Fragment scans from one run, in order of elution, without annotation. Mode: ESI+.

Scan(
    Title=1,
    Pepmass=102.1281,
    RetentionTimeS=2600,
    ions={56.965: 100, 58.066: 2, 60.045: 2, 60.081: 5, 61.008: 8, 70.013: 48, 72.081: 1, 74.097: 2, 79.018: 49, 84.081: 2, 85.029: 1, 85.065: 1, 88.024: 9, 102.128: 21}
)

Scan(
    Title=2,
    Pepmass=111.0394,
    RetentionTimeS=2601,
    ions={56.966: 4, 57.935: 2, 60.045: 2, 78.999: 16, 79.018: 3, 83.061: 2, 87.004: 2, 88.005: 100, 97.010: 18}
)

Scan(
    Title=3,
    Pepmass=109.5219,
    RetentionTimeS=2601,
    ions={68.994: 2, 69.045: 4, 72.938: 4, 74.998: 2, 77.002: 2, 77.999: 53, 82.066: 1, 86.007: 3, 87.004: 100, 90.948: 4, 96.010: 5, 98.014: 1}
)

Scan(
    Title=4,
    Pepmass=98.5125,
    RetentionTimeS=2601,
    ions={53.039: 2, 54.035: 5, 55.055: 6, 56.050: 15, 56.965: 100, 57.045: 15, 58.029: 8, 58.066: 2, 68.050: 2, 70.066: 17, 71.050: 2, 71.061: 5, 80.050: 3, 81.045: 15, 81.070: 2, 82.029: 3, 82.066: 9}
)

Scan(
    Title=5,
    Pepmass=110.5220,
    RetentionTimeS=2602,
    ions={56.965: 3, 57.935: 1, 60.045: 2, 68.050: 1, 68.994: 1, 69.045: 4, 69.994: 1, 72.938: 4, 77.999: 27, 78.999: 14, 79.019: 2, 83.061: 3, 87.004: 54, 88.005: 100, 90.008: 1, 90.948: 3, 93.045: 1, 96.010: 2, 97.010: 22, 98.961: 2, 99.013: 2}
)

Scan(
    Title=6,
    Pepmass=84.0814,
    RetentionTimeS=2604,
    ions={55.055: 2, 56.050: 25, 57.053: 2, 57.071: 1, 67.055: 2, 69.058: 1, 82.065: 1, 84.081: 100}
)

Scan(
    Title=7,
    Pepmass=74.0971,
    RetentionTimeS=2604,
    ions={56.050: 40, 57.034: 16, 57.045: 4, 57.071: 1, 70.066: 1, 74.097: 100}
)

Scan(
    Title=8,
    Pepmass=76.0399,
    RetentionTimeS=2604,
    ions={56.050: 2, 58.029: 14, 58.066: 100, 59.037: 75, 59.074: 1, 71.306: 1, 71.310: 2, 76.040: 83}
)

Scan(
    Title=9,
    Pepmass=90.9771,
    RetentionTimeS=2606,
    ions={65.039: 17, 66.944: 7, 69.972: 55, 73.085: 100}
)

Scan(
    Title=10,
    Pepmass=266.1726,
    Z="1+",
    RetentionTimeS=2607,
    ions={56.965: 3, 57.070: 3, 64.978: 4, 128.917: 3, 134.033: 5, 146.825: 3, 199.965: 3, 222.195: 2, 243.055: 4, 243.090: 5, 246.137: 3, 266.172: 100}
)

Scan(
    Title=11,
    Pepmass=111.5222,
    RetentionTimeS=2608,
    ions={56.965: 5, 57.935: 2, 60.045: 3, 69.045: 3, 70.065: 2, 78.999: 15, 79.997: 9, 83.061: 2, 88.005: 100, 89.002: 51, 95.024: 9, 97.010: 21, 98.007: 12, 98.961: 2}
)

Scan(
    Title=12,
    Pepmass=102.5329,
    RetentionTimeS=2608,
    ions={56.965: 100, 58.066: 4, 59.058: 2, 59.061: 9, 60.045: 2, 60.081: 3, 61.008: 8, 61.972: 2, 70.013: 40, 72.081: 2, 74.060: 2, 74.097: 2, 74.976: 2, 79.018: 38, 88.023: 3, 91.028: 2}
)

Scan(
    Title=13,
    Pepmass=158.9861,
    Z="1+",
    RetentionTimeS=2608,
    ions={56.966: 6, 58.961: 23, 59.931: 1, 64.978: 3, 72.081: 3, 76.933: 51, 90.977: 34, 94.944: 13, 97.992: 31, 106.042: 2, 114.092: 1, 115.047: 6, 116.002: 24, 117.960: 100, 117.997: 4, 118.967: 3, 134.012: 6, 135.970: 11, 136.008: 8, 139.018: 6, 157.028: 1, 158.986: 12}
)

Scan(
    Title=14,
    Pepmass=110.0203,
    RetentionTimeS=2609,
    ions={68.994: 2, 69.045: 6, 72.938: 5, 77.999: 54, 87.004: 100, 90.948: 3, 96.010: 4, 99.014: 2, 110.020: 4}
)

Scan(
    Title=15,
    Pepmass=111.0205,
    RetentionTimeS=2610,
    ions={56.965: 4, 57.935: 2, 60.045: 2, 69.994: 2, 78.999: 13, 83.061: 2, 87.004: 2, 88.005: 100, 97.010: 23, 100.014: 2, 111.020: 3}
)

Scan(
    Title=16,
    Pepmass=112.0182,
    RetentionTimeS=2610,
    ions={56.965: 1, 59.931: 1, 69.045: 6, 70.066: 4, 70.942: 2, 79.997: 12, 84.081: 2, 88.005: 5, 89.002: 100, 94.040: 2, 95.024: 17, 95.060: 2, 98.008: 23, 100.014: 2, 101.011: 2, 112.018: 6}
)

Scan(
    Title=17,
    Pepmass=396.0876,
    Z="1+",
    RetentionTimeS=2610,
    ions={51.032: 1, 62.982: 19, 64.978: 2, 104.008: 13, 104.993: 41, 132.987: 11, 144.039: 11, 154.970: 2, 172.034: 6, 198.050: 2, 203.874: 1, 214.990: 2, 216.024: 42, 235.134: 1, 246.035: 2, 256.017: 2, 268.080: 1, 286.088: 5, 314.083: 2, 332.065: 2, 336.066: 100, 396.086: 51}
)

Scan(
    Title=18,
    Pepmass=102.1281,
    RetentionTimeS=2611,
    ions={56.965: 100, 57.070: 1, 58.066: 1, 60.045: 1, 60.081: 2, 61.008: 8, 70.013: 42, 72.081: 2, 74.060: 2, 74.097: 4, 79.018: 49, 84.081: 1, 85.029: 2, 88.024: 9, 102.128: 21}
)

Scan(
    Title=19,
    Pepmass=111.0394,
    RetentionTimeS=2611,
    ions={56.965: 4, 60.045: 2, 78.999: 18, 79.018: 3, 87.004: 2, 88.005: 100, 97.010: 20, 100.014: 2}
)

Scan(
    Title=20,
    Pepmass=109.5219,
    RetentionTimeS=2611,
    ions={68.050: 2, 68.994: 2, 69.045: 6, 72.938: 4, 74.998: 2, 77.999: 53, 82.065: 1, 86.007: 3, 87.004: 100, 90.948: 3, 96.010: 5, 98.014: 2}
)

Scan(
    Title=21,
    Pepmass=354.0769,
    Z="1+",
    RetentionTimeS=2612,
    ions={62.982: 16, 64.978: 2, 72.081: 2, 88.998: 2, 104.008: 8, 104.992: 21, 124.037: 1, 132.987: 90, 144.039: 2, 146.019: 10, 172.034: 6, 206.040: 2, 216.023: 12, 226.067: 10, 244.078: 35, 336.065: 24, 354.076: 100}
)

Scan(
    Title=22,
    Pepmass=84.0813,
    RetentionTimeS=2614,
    ions={55.055: 2, 56.050: 22, 57.053: 1, 57.070: 1, 67.055: 2, 82.066: 1, 84.081: 100}
)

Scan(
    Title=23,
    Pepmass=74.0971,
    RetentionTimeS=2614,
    ions={56.050: 41, 57.034: 16, 57.045: 4, 57.070: 1, 70.066: 1, 74.097: 100}
)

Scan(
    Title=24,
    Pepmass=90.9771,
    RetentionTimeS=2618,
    ions={65.039: 16, 71.057: 16, 72.069: 8, 73.085: 100}
)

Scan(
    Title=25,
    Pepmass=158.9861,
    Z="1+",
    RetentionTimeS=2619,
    ions={56.965: 6, 58.961: 25, 59.931: 3, 64.978: 2, 70.066: 2, 72.045: 2, 72.081: 3, 76.933: 53, 90.977: 38, 94.944: 14, 97.992: 35, 106.042: 2, 115.047: 6, 116.002: 23, 117.960: 100, 117.998: 5, 118.967: 3, 134.012: 7, 135.970: 13, 136.008: 6, 139.018: 5, 158.986: 12}
)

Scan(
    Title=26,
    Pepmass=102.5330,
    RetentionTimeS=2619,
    ions={56.965: 100, 59.061: 8, 60.045: 2, 60.081: 4, 61.008: 6, 70.013: 29, 72.081: 3, 74.097: 4, 79.018: 42, 82.023: 2, 88.023: 3, 88.112: 2}
)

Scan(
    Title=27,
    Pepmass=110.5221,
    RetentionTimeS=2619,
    ions={56.965: 3, 57.935: 2, 60.045: 2, 68.050: 1, 69.045: 4, 69.994: 2, 70.066: 1, 72.938: 3, 77.999: 31, 78.999: 14, 79.018: 2, 83.061: 2, 87.004: 55, 88.005: 100, 90.008: 1, 90.948: 3, 93.045: 1, 96.010: 2, 97.010: 19, 98.962: 1, 99.014: 2, 108.959: 1}
)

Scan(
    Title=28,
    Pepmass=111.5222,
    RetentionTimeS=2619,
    ions={56.965: 4, 57.935: 3, 60.045: 2, 69.045: 4, 70.066: 3, 78.999: 14, 79.997: 7, 83.061: 2, 88.005: 100, 89.002: 54, 94.040: 1, 95.024: 9, 97.010: 24, 98.007: 12, 98.961: 1, 100.014: 2}
)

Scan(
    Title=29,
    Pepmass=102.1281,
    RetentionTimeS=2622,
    ions={56.965: 100, 58.066: 4, 60.045: 2, 60.081: 2, 61.008: 7, 70.013: 36, 72.081: 4, 74.097: 4, 79.018: 44, 84.081: 1, 87.068: 1, 88.024: 7, 102.128: 22}
)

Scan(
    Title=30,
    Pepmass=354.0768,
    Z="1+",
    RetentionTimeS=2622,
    ions={62.982: 11, 64.978: 2, 72.081: 3, 104.009: 8, 104.992: 20, 112.884: 1, 132.987: 73, 144.039: 2, 146.019: 11, 164.826: 1, 172.034: 2, 216.024: 12, 226.068: 9, 231.144: 1, 244.078: 34, 244.101: 2, 336.065: 19, 354.076: 100}
)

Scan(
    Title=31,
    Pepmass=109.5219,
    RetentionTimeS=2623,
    ions={68.050: 2, 68.994: 2, 69.045: 7, 72.938: 4, 74.998: 2, 77.002: 2, 77.999: 59, 82.066: 1, 86.007: 4, 87.004: 100, 90.948: 3, 93.045: 1, 96.009: 4, 98.014: 1}
)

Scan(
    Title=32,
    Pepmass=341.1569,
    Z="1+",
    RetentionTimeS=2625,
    ions={51.958: 1, 56.965: 1, 64.978: 3, 86.097: 1, 92.028: 1, 95.042: 1, 127.036: 2, 213.073: 11, 237.110: 16, 237.299: 1, 273.142: 2, 299.108: 6, 341.156: 100}
)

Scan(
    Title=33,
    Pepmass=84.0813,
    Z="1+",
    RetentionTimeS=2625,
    ions={55.055: 2, 56.050: 25, 57.053: 2, 67.055: 2, 82.066: 1, 84.081: 100}
)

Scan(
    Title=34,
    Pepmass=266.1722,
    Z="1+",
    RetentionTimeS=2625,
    ions={55.055: 3, 56.965: 4, 64.946: 2, 64.978: 4, 98.060: 2, 121.052: 3, 127.038: 3, 136.062: 3, 243.053: 5, 243.089: 4, 245.306: 3, 266.172: 100}
)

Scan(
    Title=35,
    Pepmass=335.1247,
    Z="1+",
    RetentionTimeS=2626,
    ions={56.965: 7, 64.978: 23, 198.911: 8, 216.924: 7, 266.900: 12, 271.085: 5, 275.093: 5, 317.209: 6, 335.122: 100}
)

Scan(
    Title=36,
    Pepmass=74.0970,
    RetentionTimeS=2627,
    ions={56.050: 44, 57.034: 17, 57.045: 4, 57.071: 1, 70.066: 1, 74.097: 100}
)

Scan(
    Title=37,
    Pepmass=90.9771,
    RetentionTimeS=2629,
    ions={54.966: 8, 72.961: 9, 73.085: 100}
)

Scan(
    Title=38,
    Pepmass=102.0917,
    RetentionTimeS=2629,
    ions={56.965: 100, 57.045: 1, 58.066: 1, 60.081: 2, 61.008: 10, 70.013: 42, 72.081: 4, 74.060: 2, 74.097: 4, 79.018: 44, 84.081: 2, 85.029: 1, 87.068: 1, 88.023: 7, 102.091: 8}
)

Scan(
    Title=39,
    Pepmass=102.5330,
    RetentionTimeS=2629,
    ions={56.965: 100, 58.066: 3, 59.061: 14, 60.081: 2, 61.008: 4, 70.013: 31, 72.081: 2, 74.097: 4, 79.018: 34, 84.081: 3, 88.024: 2}
)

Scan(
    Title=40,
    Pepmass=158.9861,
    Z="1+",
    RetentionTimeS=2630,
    ions={56.965: 7, 58.961: 23, 59.931: 1, 64.978: 1, 72.081: 3, 76.933: 51, 90.977: 37, 94.944: 15, 97.992: 28, 100.076: 3, 106.041: 3, 115.047: 8, 116.002: 19, 117.959: 100, 117.997: 6, 118.967: 3, 134.012: 7, 135.970: 11, 136.008: 7, 139.018: 7, 154.018: 1, 158.986: 11}
)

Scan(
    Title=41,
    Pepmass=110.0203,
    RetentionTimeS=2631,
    ions={68.994: 2, 69.045: 6, 72.938: 4, 77.999: 53, 87.004: 100, 90.948: 2, 96.010: 4, 99.013: 2, 110.020: 3}
)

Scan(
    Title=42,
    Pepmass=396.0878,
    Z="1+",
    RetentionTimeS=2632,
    ions={62.982: 17, 64.978: 3, 71.074: 2, 91.883: 1, 104.009: 13, 104.992: 38, 128.914: 2, 132.987: 13, 144.039: 8, 146.019: 2, 172.034: 10, 198.012: 2, 198.050: 3, 202.046: 1, 216.024: 32, 286.089: 3, 290.060: 3, 336.066: 100, 336.107: 3, 371.748: 2, 378.077: 2, 396.087: 51}
)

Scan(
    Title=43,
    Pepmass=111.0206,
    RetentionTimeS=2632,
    ions={56.966: 4, 60.045: 3, 78.999: 16, 79.018: 2, 87.004: 2, 88.005: 100, 97.010: 21, 111.020: 4}
)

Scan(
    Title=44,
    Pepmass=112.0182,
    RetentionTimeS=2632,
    ions={69.045: 6, 70.066: 2, 70.942: 2, 79.997: 12, 84.081: 1, 88.004: 6, 89.002: 100, 94.040: 3, 95.024: 16, 95.061: 2, 97.010: 2, 98.007: 24, 101.012: 3, 112.018: 6}
)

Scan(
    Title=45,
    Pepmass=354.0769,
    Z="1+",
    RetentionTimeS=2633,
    ions={62.982: 15, 64.978: 2, 70.943: 5, 72.081: 3, 74.096: 1, 103.958: 1, 104.008: 9, 104.992: 24, 117.886: 1, 132.987: 82, 144.039: 3, 146.019: 13, 172.034: 3, 206.039: 2, 216.024: 19, 226.068: 8, 244.079: 35, 336.065: 25, 354.076: 100}
)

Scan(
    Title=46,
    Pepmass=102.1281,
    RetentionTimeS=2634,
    ions={56.965: 100, 58.066: 2, 60.045: 2, 60.081: 1, 61.008: 8, 70.013: 47, 72.081: 3, 74.060: 1, 74.097: 2, 79.018: 38, 84.081: 1, 88.024: 7, 102.128: 20}
)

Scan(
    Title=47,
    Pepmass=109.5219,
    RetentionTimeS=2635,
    ions={68.994: 3, 69.045: 5, 72.938: 5, 77.002: 2, 77.999: 54, 82.065: 1, 86.007: 4, 87.004: 100, 90.948: 3, 96.009: 5}
)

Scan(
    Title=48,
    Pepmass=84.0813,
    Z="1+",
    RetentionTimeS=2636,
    ions={55.055: 2, 56.050: 24, 57.054: 1, 67.055: 2, 82.065: 1, 84.081: 100}
)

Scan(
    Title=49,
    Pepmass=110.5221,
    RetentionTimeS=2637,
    ions={56.965: 3, 57.935: 2, 60.045: 2, 68.050: 1, 68.994: 1, 69.045: 5, 72.938: 4, 77.999: 30, 78.999: 16, 79.018: 4, 83.061: 3, 87.004: 60, 88.005: 100, 90.948: 2, 93.045: 2, 96.010: 2, 97.010: 20, 98.962: 2, 99.013: 2}
)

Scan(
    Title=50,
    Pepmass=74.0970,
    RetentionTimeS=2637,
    ions={56.050: 44, 57.034: 17, 57.045: 4, 57.071: 1, 70.065: 1, 74.097: 100}
)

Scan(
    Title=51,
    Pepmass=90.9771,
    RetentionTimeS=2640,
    ions={56.991: 7, 65.039: 16, 73.085: 100}
)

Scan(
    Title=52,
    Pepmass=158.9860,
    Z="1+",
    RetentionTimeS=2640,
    ions={56.965: 6, 58.961: 21, 59.931: 4, 64.978: 4, 72.081: 3, 76.933: 57, 90.977: 34, 94.944: 14, 97.992: 30, 100.076: 1, 106.041: 4, 115.047: 6, 116.002: 21, 117.960: 100, 117.997: 6, 118.967: 4, 134.013: 7, 135.970: 13, 136.008: 7, 139.018: 5, 157.028: 3, 158.986: 13}
)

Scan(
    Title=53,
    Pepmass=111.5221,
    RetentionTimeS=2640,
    ions={56.965: 5, 57.935: 2, 60.045: 2, 68.008: 3, 69.045: 4, 70.029: 1, 70.066: 2, 71.054: 1, 78.999: 11, 79.018: 2, 79.997: 7, 83.061: 3, 88.005: 100, 89.002: 57, 94.040: 2, 95.024: 8, 97.010: 19, 98.007: 10, 98.961: 1, 100.014: 3}
)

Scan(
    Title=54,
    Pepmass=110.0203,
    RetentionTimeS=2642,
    ions={68.994: 2, 69.045: 7, 72.937: 4, 77.999: 55, 87.004: 100, 90.008: 2, 90.948: 3, 96.010: 4, 99.014: 2, 110.020: 3}
)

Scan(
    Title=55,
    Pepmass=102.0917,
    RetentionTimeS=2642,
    ions={56.050: 1, 56.965: 100, 58.066: 2, 60.045: 4, 60.081: 4, 61.008: 11, 70.013: 35, 72.081: 3, 74.060: 2, 74.097: 4, 79.018: 47, 88.023: 8, 102.092: 10}
)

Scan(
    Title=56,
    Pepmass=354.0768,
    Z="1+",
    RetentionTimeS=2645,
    ions={56.966: 2, 62.982: 20, 64.978: 5, 104.009: 9, 104.992: 26, 114.145: 1, 128.994: 1, 132.987: 93, 139.999: 2, 144.039: 3, 146.019: 9, 172.034: 3, 188.030: 2, 216.024: 18, 226.068: 11, 235.919: 2, 244.078: 34, 244.101: 2, 336.066: 28, 354.076: 100}
)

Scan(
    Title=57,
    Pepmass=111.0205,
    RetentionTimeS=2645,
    ions={56.965: 4, 60.045: 2, 70.066: 2, 78.999: 12, 79.018: 2, 83.061: 2, 87.004: 2, 88.005: 100, 97.010: 22, 111.020: 4}
)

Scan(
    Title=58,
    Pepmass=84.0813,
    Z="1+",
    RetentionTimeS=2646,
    ions={55.055: 2, 56.050: 25, 57.054: 2, 67.055: 2, 69.058: 1, 82.066: 1, 84.081: 100}
)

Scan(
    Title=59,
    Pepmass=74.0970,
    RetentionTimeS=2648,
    ions={56.050: 43, 57.034: 18, 57.045: 4, 57.071: 1, 70.066: 1, 74.097: 100}
)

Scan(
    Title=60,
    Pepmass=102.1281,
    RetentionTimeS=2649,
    ions={56.965: 100, 58.066: 2, 60.045: 1, 60.081: 1, 61.008: 7, 70.013: 36, 72.081: 1, 74.097: 4, 79.018: 45, 85.029: 1, 87.068: 1, 88.024: 6, 102.128: 20}
)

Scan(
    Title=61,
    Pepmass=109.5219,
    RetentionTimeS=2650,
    ions={68.994: 2, 69.045: 5, 72.937: 4, 74.998: 1, 77.001: 2, 77.999: 55, 82.065: 2, 86.007: 3, 87.004: 100, 90.948: 3, 92.050: 1, 96.009: 5}
)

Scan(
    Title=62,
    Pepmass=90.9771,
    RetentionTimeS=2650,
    ions={65.039: 14, 67.050: 7, 73.084: 100}
)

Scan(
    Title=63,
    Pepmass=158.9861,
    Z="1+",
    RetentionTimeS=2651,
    ions={56.965: 6, 58.961: 22, 59.931: 3, 64.978: 3, 72.045: 3, 72.081: 5, 76.933: 58, 90.977: 31, 94.944: 16, 97.992: 30, 100.076: 3, 106.042: 4, 115.047: 7, 116.002: 21, 117.960: 100, 117.998: 6, 118.967: 4, 134.013: 6, 135.970: 12, 136.008: 6, 139.018: 4, 158.986: 12}
)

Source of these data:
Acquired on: Q Exactive Plus
Run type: blank
Dataset: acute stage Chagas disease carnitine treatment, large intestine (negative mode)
